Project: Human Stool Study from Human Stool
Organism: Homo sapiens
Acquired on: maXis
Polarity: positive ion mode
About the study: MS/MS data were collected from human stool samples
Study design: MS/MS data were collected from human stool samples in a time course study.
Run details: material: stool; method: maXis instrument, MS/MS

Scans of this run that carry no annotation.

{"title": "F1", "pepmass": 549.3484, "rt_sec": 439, "data": [[132.0814,6],[134.0975,16],[180.1026,100],[181.1068,13],[257.1666,33],[258.1688,12],[299.1798,5]]}

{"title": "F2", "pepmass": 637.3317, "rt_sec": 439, "data": [[180.1030,26],[202.0833,5],[345.1478,100],[346.1503,20],[347.1574,5]]}

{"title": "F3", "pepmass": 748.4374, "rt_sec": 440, "data": [[107.0895,4],[126.0942,5],[180.1024,100],[181.1070,9],[181.1403,5],[182.1077,5],[210.0894,4],[275.1738,6],[293.2000,7],[299.1449,4],[303.1502,5],[305.1227,5],[305.1936,13],[312.2365,5],[331.1669,29],[331.2239,5],[332.1711,7],[415.2487,5],[424.1956,4],[447.0955,5],[451.2155,10],[456.2548,50],[457.2541,17],[458.2643,5],[495.2186,4],[564.2853,4],[632.0963,4],[745.5360,5]]}

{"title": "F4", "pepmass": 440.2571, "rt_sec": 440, "data": [[95.0489,17],[97.0781,16],[105.0672,15],[107.0884,16],[123.0426,18],[136.1120,73],[145.1008,18],[147.1203,20],[148.0778,15],[152.0691,44],[171.1187,20],[180.1035,16],[187.1494,29],[193.1222,18],[194.0798,16],[194.1225,16],[215.1734,14],[218.1255,16],[233.0748,17],[243.1323,14],[267.1729,16],[269.1653,61],[287.1770,100],[288.1792,23],[310.1787,22],[315.1721,100],[316.1815,22],[335.1921,15]]}

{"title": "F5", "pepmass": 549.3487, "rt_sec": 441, "data": [[124.0777,5],[132.0828,4],[134.0969,24],[135.1016,4],[180.1032,100],[181.1066,14],[257.1670,41],[258.1689,8],[299.1765,5],[547.3605,5]]}

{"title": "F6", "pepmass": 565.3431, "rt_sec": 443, "data": [[122.0963,65],[136.1126,31],[145.1022,18],[148.0742,23],[149.0902,17],[150.0960,32],[180.1019,100],[181.1088,18],[216.1102,21],[223.1119,21],[245.1662,22],[247.1818,40],[257.2000,17],[261.1517,27],[261.1725,21],[273.1610,67],[274.1648,22],[275.1746,28],[276.1821,18],[289.1701,18],[291.1732,70],[292.1710,34],[293.1947,18],[355.2868,18],[440.2651,26],[442.2271,21],[563.2947,21],[563.3572,47]]}

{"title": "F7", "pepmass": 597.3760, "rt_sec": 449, "data": [[126.0927,9],[180.1072,100],[181.1068,45],[305.1897,26],[306.1916,5]]}

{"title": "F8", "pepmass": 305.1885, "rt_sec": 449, "data": [[96.8986,10],[105.0731,11],[119.0874,16],[121.0860,16],[122.0870,9],[138.0910,25],[147.0769,9],[147.1275,9],[156.1042,14],[163.1000,9],[163.1508,9],[167.0765,10],[177.0144,10],[177.1176,12],[180.1027,100],[181.1001,21],[183.1213,14],[188.0998,10],[189.1591,10],[193.1163,11],[194.1231,10],[213.1774,13],[230.1286,9],[230.1527,11],[245.1790,11],[271.1263,9],[287.2463,9],[293.1484,9]]}

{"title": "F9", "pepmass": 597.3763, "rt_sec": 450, "data": [[126.0925,8],[180.1071,100],[181.1067,41],[305.1893,24],[306.1913,4]]}

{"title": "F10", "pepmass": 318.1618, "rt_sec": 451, "data": [[83.8971,9],[106.0592,8],[107.0893,10],[119.0877,12],[120.0817,14],[121.0864,17],[131.0912,9],[134.0964,11],[136.1129,10],[138.0923,10],[139.0886,9],[157.0967,9],[160.0443,15],[161.1032,10],[161.1323,10],[163.1518,9],[175.1443,10],[180.1024,100],[188.0386,15],[189.0415,9],[204.0365,16],[206.0488,45],[213.0497,9],[224.0614,32],[229.1449,14],[242.0718,23],[247.1278,8],[257.2386,12]]}

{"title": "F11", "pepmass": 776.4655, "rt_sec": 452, "data": [[126.0941,4],[180.1028,100],[181.1056,14],[303.1732,7],[305.1873,9],[359.1984,22],[360.2024,6],[484.2850,73],[485.2871,28]]}

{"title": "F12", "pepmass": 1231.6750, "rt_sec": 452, "data": [[155.0717,9],[180.1022,4],[331.1379,5],[349.1442,8],[367.1563,12],[456.2203,16],[457.2236,7],[510.2306,53],[511.2326,26],[633.2997,8],[635.3183,100],[636.3204,44],[637.3162,10],[927.4721,4],[1229.6713,6],[1231.6823,57]]}

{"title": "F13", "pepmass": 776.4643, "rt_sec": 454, "data": [[180.1026,100],[181.1049,16],[303.1717,7],[305.1870,13],[359.2006,23],[360.2026,5],[484.2844,73],[485.2878,24],[486.2867,5]]}

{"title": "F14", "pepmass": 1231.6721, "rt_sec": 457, "data": [[155.0707,35],[159.0674,11],[173.0818,7],[180.1018,14],[191.0358,9],[191.0905,10],[205.1122,9],[275.1925,7],[349.1505,8],[367.1558,19],[436.2653,6],[456.2225,13],[510.2258,47],[510.3251,9],[511.2283,19],[619.3552,9],[633.2960,10],[635.3182,100],[636.3186,32],[636.3910,8],[637.3093,13],[637.3282,7],[654.3121,7],[703.3984,6],[926.3885,7],[1112.0875,7],[1229.6068,8],[1231.6720,46]]}

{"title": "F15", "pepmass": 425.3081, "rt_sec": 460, "data": [[109.1020,28],[123.1169,27],[133.0999,23],[135.1194,24],[143.0894,25],[145.1038,24],[151.0763,41],[151.1080,23],[157.1014,28],[175.1119,26],[176.0329,41],[208.0588,100],[213.1319,24],[223.1097,28],[226.0849,23],[242.0354,31],[243.0446,35],[244.0304,30],[244.0494,44],[267.0898,41],[270.0330,32],[287.0390,23],[288.0412,41],[290.0362,27],[302.0585,26],[378.0722,25],[392.0895,45],[393.1058,28]]}

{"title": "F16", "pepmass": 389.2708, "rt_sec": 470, "data": [[107.0867,11],[119.0867,16],[121.1016,17],[145.1016,57],[147.1181,24],[149.1332,23],[157.1019,12],[159.1166,25],[161.1322,27],[171.1182,13],[173.1327,20],[187.1452,11],[199.1498,31],[201.1643,16],[213.1656,18],[215.1798,55],[227.1770,13],[245.1565,14],[261.1866,11],[309.2581,100],[310.2641,26],[325.2539,73],[326.2577,13],[327.2662,13],[335.2410,17],[337.2535,30],[353.2461,18],[355.2634,49]]}

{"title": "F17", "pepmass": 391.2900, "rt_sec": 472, "data": [[105.0709,8],[107.0864,10],[119.0862,8],[121.1023,7],[131.0859,7],[133.1021,12],[145.1023,68],[146.1054,7],[147.1175,17],[149.1331,25],[159.1176,16],[161.1330,11],[171.1176,7],[173.1330,8],[185.1328,9],[187.1493,8],[199.1493,26],[201.1650,22],[213.1646,18],[215.1806,22],[227.1810,13],[245.1548,8],[309.2604,100],[310.2628,17],[319.2435,8],[337.2545,19],[355.2662,45],[356.2678,9]]}

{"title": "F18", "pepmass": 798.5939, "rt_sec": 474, "data": [[309.2589,21],[310.2607,8],[337.2529,9],[355.2653,50],[356.2680,13],[373.2762,93],[374.2771,18],[391.2874,100],[392.2902,28],[401.2566,5],[409.1802,10],[410.2583,8],[413.2680,48],[414.2710,4],[605.4011,8],[605.9046,7]]}

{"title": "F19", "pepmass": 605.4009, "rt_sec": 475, "data": [[133.0995,11],[173.1086,12],[175.1532,10],[180.1017,39],[194.0819,11],[249.0808,13],[299.1512,20],[309.2601,29],[315.1738,14],[337.2480,14],[355.2651,28],[356.2692,17],[373.2745,15],[375.2850,10],[392.2509,30],[392.7532,22],[393.2442,11],[393.7608,15],[401.2586,100],[401.7579,22],[402.2518,11],[410.2594,28],[410.7648,29],[411.2222,12],[429.2367,16],[447.2448,29],[465.2599,10],[605.4026,17]]}

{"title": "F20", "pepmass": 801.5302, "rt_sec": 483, "data": [[373.2727,6],[391.2859,5],[411.2534,100],[412.2552,26],[413.2684,85],[414.2719,21]]}

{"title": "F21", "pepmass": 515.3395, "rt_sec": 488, "data": [[119.0824,43],[147.0787,44],[149.0977,47],[173.0951,51],[177.1600,59],[180.1014,39],[189.0544,34],[197.1919,38],[213.1369,36],[219.1381,33],[223.1705,50],[226.1017,34],[235.1698,41],[237.1368,41],[245.1571,33],[249.1779,36],[289.2249,36],[293.1778,39],[321.1273,34],[339.2542,39],[351.2561,38],[391.2985,40],[429.2267,34],[447.2476,69],[465.2493,37],[497.3199,81],[512.3441,54],[513.3550,100]]}

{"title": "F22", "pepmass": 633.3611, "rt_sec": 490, "data": [[99.0508,12],[130.0460,13],[130.0875,61],[131.0885,23],[132.0918,18],[135.1183,20],[137.0213,12],[143.0867,21],[145.1062,17],[146.1056,13],[161.1318,20],[168.0985,13],[173.1110,12],[173.1334,15],[180.0999,24],[183.0674,12],[189.1221,15],[215.1786,13],[274.1104,24],[279.1738,13],[299.1302,12],[319.1941,16],[327.2254,16],[345.6956,18],[411.2505,25],[504.3167,17],[631.3557,13],[633.3572,100]]}

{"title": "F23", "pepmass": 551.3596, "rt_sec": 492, "data": [[124.0784,8],[132.0849,5],[133.0911,4],[136.1115,23],[143.0854,6],[149.1303,5],[164.0886,4],[177.1700,6],[180.1028,100],[181.1065,9],[232.1173,4],[243.1695,6],[259.1211,10],[259.1808,22],[260.1798,6],[279.8784,4],[293.2054,6],[300.1792,10],[301.1194,4],[301.1781,6],[303.1689,4],[347.2317,6],[360.3238,4],[455.3566,4],[501.3261,4],[511.3362,6],[549.3318,5],[549.3676,9]]}

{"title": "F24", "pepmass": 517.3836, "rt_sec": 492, "data": [[111.0480,4],[121.0986,4],[133.1016,4],[149.0965,4],[149.1351,4],[151.0723,3],[173.1302,3],[177.1631,3],[180.0971,4],[188.1566,4],[211.1125,4],[214.1501,4],[217.1685,3],[223.1333,4],[223.1678,3],[224.1723,4],[263.1913,4],[323.2435,3],[351.2424,4],[472.1617,4],[479.2675,3],[485.3661,4],[487.3772,19],[488.3791,11],[499.3409,5],[514.3444,3],[515.3664,18],[517.3876,100]]}

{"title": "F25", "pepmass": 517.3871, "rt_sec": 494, "data": [[95.0865,6],[127.9823,4],[131.0869,5],[155.0796,4],[159.1171,4],[176.0972,4],[180.0998,5],[191.1730,4],[201.1557,4],[205.1554,4],[221.1939,4],[223.1969,5],[231.1722,6],[239.1829,4],[284.1440,4],[290.1792,5],[297.1666,4],[321.2128,4],[379.1885,4],[476.1432,4],[487.3758,9],[488.3827,7],[492.2563,4],[499.3334,7],[501.3463,4],[515.3691,22],[515.8492,4],[517.3870,100]]}

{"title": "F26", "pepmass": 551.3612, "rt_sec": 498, "data": [[124.0743,9],[126.0895,6],[134.0973,6],[136.1118,64],[137.1157,6],[180.1022,100],[181.1048,18],[259.1799,39],[260.1849,11],[301.1892,6],[303.1643,5],[305.1837,6],[426.2747,11]]}

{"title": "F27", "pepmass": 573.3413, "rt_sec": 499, "data": [[135.1151,7],[141.0547,7],[146.0597,16],[148.0736,22],[155.0681,8],[162.1130,30],[168.1007,13],[180.1016,19],[184.0739,7],[190.1299,6],[202.0836,100],[203.0863,26],[218.1475,8],[269.1582,9],[281.1610,26],[282.1316,18],[313.1557,14],[315.1681,91],[316.1728,14],[316.2183,9],[317.2083,7],[323.1729,7],[327.1668,52],[328.1690,15],[395.2270,7],[448.2549,12],[571.3449,9],[573.3445,46]]}

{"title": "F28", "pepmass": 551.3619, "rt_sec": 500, "data": [[124.0744,6],[136.1121,56],[137.1150,9],[180.1021,100],[181.1057,7],[259.1811,33],[260.1843,10],[301.1897,6],[426.2757,13]]}

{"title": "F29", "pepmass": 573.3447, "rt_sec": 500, "data": [[121.0624,6],[146.0559,20],[148.0714,29],[162.1114,6],[163.1171,9],[168.1005,8],[180.1030,8],[188.1481,8],[202.0834,100],[203.0842,6],[257.0842,6],[271.1153,9],[281.1634,20],[283.1782,8],[303.1531,7],[313.1592,11],[315.1676,88],[316.1696,27],[317.1866,6],[323.1703,8],[327.1662,30],[328.1682,18],[448.2510,15],[563.2802,8],[565.2912,6],[571.3361,8],[571.3669,15],[573.3430,30]]}

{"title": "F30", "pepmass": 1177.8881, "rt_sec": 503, "data": [[339.2697,11],[357.2838,100],[358.2844,58],[359.2863,5],[375.2911,36],[376.2937,8],[393.3005,4],[767.5853,4],[785.5980,24],[786.5997,12]]}

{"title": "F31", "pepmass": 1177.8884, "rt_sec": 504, "data": [[339.2691,10],[357.2832,100],[358.2843,48],[359.2861,5],[375.2908,25],[376.2939,6],[785.5966,20],[786.5990,8]]}

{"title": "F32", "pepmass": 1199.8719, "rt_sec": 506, "data": [[413.2690,37],[414.2712,13],[415.2840,100],[416.2862,29],[417.2875,5],[433.2935,11],[807.5772,11],[808.5773,6]]}

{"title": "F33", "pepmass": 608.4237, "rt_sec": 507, "data": [[105.0700,11],[147.1156,10],[161.1339,10],[195.1372,11],[215.1778,11],[221.1511,11],[267.1106,8],[301.1581,12],[319.2198,8],[337.2571,11],[339.2681,10],[355.2632,11],[357.2801,100],[358.2840,34],[373.2702,8],[392.7498,10],[401.2591,17],[401.7538,14],[402.2588,17],[402.7611,8],[410.2603,27],[410.7602,32],[429.2323,31],[431.2483,15],[447.2446,55],[448.2464,24],[449.2544,17],[465.2570,13]]}

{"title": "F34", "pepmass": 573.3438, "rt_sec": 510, "data": [[146.0575,15],[148.0738,28],[149.0766,5],[202.0836,100],[203.0850,12],[269.1607,5],[281.1602,10],[283.1773,4],[315.1690,88],[316.1714,18],[323.1765,5],[327.1678,45],[328.1707,7],[448.2612,5],[573.3403,21]]}

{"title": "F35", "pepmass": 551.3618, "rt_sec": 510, "data": [[136.1124,28],[180.1024,100],[181.1052,13],[259.1808,14],[305.1874,4],[426.2762,4]]}

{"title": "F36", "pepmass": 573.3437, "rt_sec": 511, "data": [[146.0561,15],[148.0721,18],[202.0844,100],[203.0848,13],[269.1694,5],[281.1630,12],[283.1790,13],[315.1698,72],[316.1721,12],[317.1756,5],[323.1757,4],[327.1714,33],[328.1675,11],[448.2667,9],[449.2617,6],[573.3394,15]]}

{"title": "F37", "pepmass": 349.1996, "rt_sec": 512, "data": [[106.0772,14],[107.0847,12],[110.0349,12],[120.9991,12],[123.0449,59],[133.0932,12],[137.0638,12],[150.0662,11],[151.0784,15],[153.0590,14],[162.0806,11],[163.0659,12],[163.0817,18],[170.0593,12],[187.1489,23],[211.1441,11],[214.9886,12],[219.1413,15],[223.1154,13],[223.1466,12],[225.0808,12],[265.2043,14],[285.1369,12],[287.1106,12],[302.0663,14],[317.1680,15],[346.2167,12],[349.1998,100]]}

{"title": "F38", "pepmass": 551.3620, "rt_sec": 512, "data": [[136.1126,28],[180.1022,100],[181.1047,12],[259.1800,17],[260.1832,6],[305.1888,6],[426.2771,5]]}

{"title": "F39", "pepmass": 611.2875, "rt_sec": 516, "data": [[141.0533,5],[167.0703,7],[168.1087,5],[177.1613,6],[180.1040,12],[195.1368,5],[203.1693,5],[215.1132,5],[239.1221,6],[243.1892,5],[247.1678,6],[259.1895,6],[265.0720,5],[277.2332,6],[282.1364,6],[301.1540,10],[357.2765,15],[358.2833,9],[381.2340,6],[430.2499,5],[431.2480,9],[449.2533,7],[449.2705,6],[465.2915,6],[493.7026,6],[609.3077,8],[609.3643,7],[611.2867,100]]}

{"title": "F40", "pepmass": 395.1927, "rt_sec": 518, "data": [[95.0526,6],[99.0423,7],[127.0745,6],[149.0936,6],[155.0723,21],[159.1152,6],[173.0863,10],[186.1358,8],[200.1111,6],[213.1677,8],[215.1779,9],[228.1851,5],[239.1218,6],[261.1893,6],[283.2144,6],[307.1684,35],[308.1676,11],[309.1569,6],[309.1872,6],[353.1732,100],[353.2275,8],[353.2544,6],[354.1808,40],[355.1819,6],[357.2734,7],[371.1793,17],[372.1779,7],[376.2562,6]]}

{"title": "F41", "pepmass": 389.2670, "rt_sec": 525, "data": [[88.9537,16],[99.0406,14],[121.0994,18],[133.0666,14],[145.0969,27],[150.0171,13],[151.0774,17],[157.1026,21],[173.0686,14],[173.1294,18],[191.1009,21],[199.1457,27],[201.1684,17],[212.1616,13],[215.1746,23],[227.1837,20],[233.1586,13],[233.2224,13],[235.2424,16],[241.2764,14],[253.1980,15],[266.0039,14],[309.2588,29],[329.1481,13],[341.1197,19],[355.2664,24],[371.2549,13],[389.2655,100]]}

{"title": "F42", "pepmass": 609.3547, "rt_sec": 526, "data": [[180.1025,12],[189.0874,13],[222.1346,8],[237.7520,8],[239.1825,9],[259.1719,11],[286.1395,8],[287.1627,8],[296.2245,8],[302.1607,8],[321.1303,10],[328.1495,9],[411.7451,8],[418.6753,8],[426.1269,8],[457.2149,11],[458.1632,8],[482.2403,9],[484.2682,100],[485.2769,51],[486.2739,16],[493.2218,8],[495.2811,9],[538.2257,9],[547.2902,8],[591.3716,10],[607.3654,20],[609.3491,34]]}

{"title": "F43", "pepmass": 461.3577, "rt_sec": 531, "data": [[93.0695,12],[105.0733,12],[131.0816,13],[133.0978,15],[135.0872,12],[137.0945,10],[145.1004,11],[147.1154,12],[149.0948,37],[151.0751,24],[159.0780,10],[163.1493,18],[165.0916,100],[166.0922,15],[175.1127,13],[177.0903,10],[177.1575,10],[180.1073,13],[189.1281,16],[191.1033,14],[205.1283,13],[217.1216,10],[221.1137,10],[231.1416,10],[263.1979,11],[291.2651,12],[327.1899,10],[459.3176,15]]}

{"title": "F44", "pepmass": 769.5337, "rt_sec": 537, "data": [[151.0747,17],[155.0710,18],[165.0901,21],[166.0957,12],[168.1036,13],[173.1246,11],[177.0940,11],[180.1032,14],[205.1172,11],[279.2324,12],[293.1816,12],[295.2215,13],[328.1515,12],[347.2247,12],[401.2870,13],[423.3235,17],[590.4189,100],[591.4175,59],[592.4221,18],[606.4229,17],[608.4320,74],[609.4336,38],[610.4366,15],[626.4455,23],[715.5082,33],[716.5058,27],[733.5060,13],[734.5157,15]]}

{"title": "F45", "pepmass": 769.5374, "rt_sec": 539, "data": [[135.1156,12],[151.0772,20],[155.0710,22],[165.0905,43],[166.0890,18],[180.1025,31],[203.0966,11],[229.1198,10],[275.2047,12],[328.1583,19],[347.2227,20],[423.3235,11],[437.2108,13],[530.4033,12],[590.4227,100],[590.4814,14],[591.4213,53],[592.4343,20],[606.4125,14],[608.4279,65],[609.4338,24],[610.4273,11],[626.4521,28],[627.4540,16],[715.4935,21],[716.5198,13],[733.4983,22],[749.4827,12]]}

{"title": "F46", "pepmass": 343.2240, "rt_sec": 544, "data": [[95.0841,22],[105.0783,14],[117.0736,12],[128.0630,14],[129.0773,11],[131.0426,27],[135.1114,13],[137.1303,11],[143.0898,13],[145.1000,21],[149.1284,20],[151.1440,12],[154.0464,12],[159.0452,12],[159.1120,12],[161.1332,14],[171.0818,11],[174.0933,15],[174.1398,12],[183.1130,13],[207.0936,15],[214.1001,17],[279.1878,15],[283.2396,18],[297.2072,12],[325.2254,17],[341.2066,16],[343.2243,100]]}

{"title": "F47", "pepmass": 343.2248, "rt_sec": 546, "data": [[61.0031,11],[95.0538,10],[109.0985,11],[126.0577,10],[131.0859,18],[146.9700,11],[149.1431,12],[153.1308,13],[155.0868,21],[155.1387,11],[167.0859,12],[172.9458,12],[181.1015,11],[187.1539,11],[188.1505,11],[190.1078,11],[198.0830,14],[199.0578,11],[202.1207,11],[221.1374,11],[231.9280,13],[240.9040,12],[297.1181,11],[301.2649,11],[303.1929,13],[303.2379,12],[326.2874,12],[343.2218,100]]}

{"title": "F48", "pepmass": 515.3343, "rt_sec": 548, "data": [[122.0760,8],[125.0978,12],[131.0791,7],[133.0912,7],[145.0174,8],[169.1012,10],[173.1000,8],[175.1485,7],[184.1234,11],[221.1546,11],[223.1609,7],[232.1339,8],[232.7915,8],[234.1583,9],[236.8610,10],[245.1835,8],[247.1827,8],[263.2070,7],[269.1155,8],[281.2560,7],[333.2394,11],[351.2538,13],[352.2604,13],[366.6591,7],[483.3464,8],[497.3385,9],[513.3521,24],[515.3352,100]]}

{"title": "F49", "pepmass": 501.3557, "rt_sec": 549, "data": [[97.1017,4],[119.0871,9],[133.1037,4],[159.0803,5],[179.0702,7],[203.0691,7],[221.1375,5],[231.1784,5],[239.0504,5],[245.1307,4],[263.2039,5],[292.1436,4],[299.2739,4],[328.2005,4],[335.2650,5],[337.2733,7],[368.2520,4],[407.1440,5],[415.3204,8],[425.3376,5],[461.7017,4],[469.1978,5],[483.3049,5],[498.3326,6],[498.3625,4],[499.3645,39],[499.4623,6],[501.3553,100]]}

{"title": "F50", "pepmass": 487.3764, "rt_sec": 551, "data": [[108.0816,3],[111.0557,3],[112.0160,4],[131.0873,4],[133.0894,5],[135.1111,4],[143.0859,3],[149.0961,5],[149.1319,3],[189.1227,4],[211.1101,3],[213.1356,3],[219.1696,3],[225.1459,4],[252.3125,3],[258.1971,3],[259.2106,3],[293.6949,3],[299.1548,3],[337.2101,3],[358.6871,3],[359.2708,3],[377.3168,3],[393.1953,3],[424.3366,5],[430.3020,3],[485.3320,3],[487.3763,100]]}

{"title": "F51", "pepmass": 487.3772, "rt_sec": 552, "data": [[78.9152,3],[119.0839,6],[121.0986,4],[132.0893,4],[135.0782,4],[137.0645,3],[147.0811,4],[159.1170,3],[161.0698,3],[163.1472,3],[201.1586,3],[213.1649,3],[223.1523,3],[227.1909,3],[234.1727,3],[236.1458,3],[250.1389,4],[253.2514,3],[265.1232,3],[277.2129,4],[293.1723,3],[317.2457,3],[319.2310,3],[343.1769,4],[385.1611,3],[453.2789,3],[485.3304,4],[487.3773,100]]}
